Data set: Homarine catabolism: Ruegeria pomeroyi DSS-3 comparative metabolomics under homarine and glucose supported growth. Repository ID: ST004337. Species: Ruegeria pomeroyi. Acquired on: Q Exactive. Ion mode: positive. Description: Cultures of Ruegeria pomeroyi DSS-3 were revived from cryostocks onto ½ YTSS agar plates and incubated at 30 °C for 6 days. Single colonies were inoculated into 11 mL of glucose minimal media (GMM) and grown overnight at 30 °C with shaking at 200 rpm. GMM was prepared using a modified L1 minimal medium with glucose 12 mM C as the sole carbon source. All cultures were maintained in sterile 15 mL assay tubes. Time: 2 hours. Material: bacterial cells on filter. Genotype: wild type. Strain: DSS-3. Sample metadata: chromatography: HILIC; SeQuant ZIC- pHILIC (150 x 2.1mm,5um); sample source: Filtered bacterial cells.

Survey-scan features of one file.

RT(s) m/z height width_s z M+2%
108 386.2022 2.7e4 8 - -
108 430.2285 2.3e4 13 - -
108 410.2751 2.0e4 8 - -
109 142.1228 9.8e4 17 - -
109 286.1568 4.1e4 13 - -
109 162.0915 3.4e4 14 - -
109 62.9825 3.2e4 24 - -
109 102.1282 2.5e4 13 - -
109 359.1323 2.3e4 6 - -
109 475.2971 2.2e4 25 - -
110 146.1177 1.6e5 12 - -
110 135.1017 8.3e4 9 - -
110 134.0904 5.8e4 17 - -
110 165.1123 5.7e4 8 - -
110 136.0759 5.3e4 20 - -
110 327.2015 4.6e4 10 - -
110 225.1963 3.3e4 12 - -
110 305.1738 3.3e4 7 - -
110 158.1177 3.1e4 12 - -
110 276.1444 2.7e4 11 - -
110 493.3276 2.3e4 27 - -
110 133.0839 2.1e4 8 - -
110 119.0859 2.1e4 11 - -
111 108.0812 1.1e5 18 - -
111 190.0323 7.1e4 12 - -
111 347.2428 2.6e4 13 - -
111 182.1389 2.6e4 5 - -
111 95.0190 2.2e4 34 - -
111 228.2324 1.9e4 8 - -
112 380.1554 1.4e5 10 - -
112 191.0309 6.5e4 9 - -
112 117.0550 5.4e4 12 - -
112 207.0589 3.9e4 9 - -
112 329.1209 3.7e4 9 - -
112 158.0966 3.4e4 13 - -
112 302.1848 3.2e4 16 - -
112 139.1231 2.6e4 32 - -
112 101.0351 2.4e4 19 - -
113 289.1283 5.4e4 10 - -
113 298.1568 3.8e4 14 - -
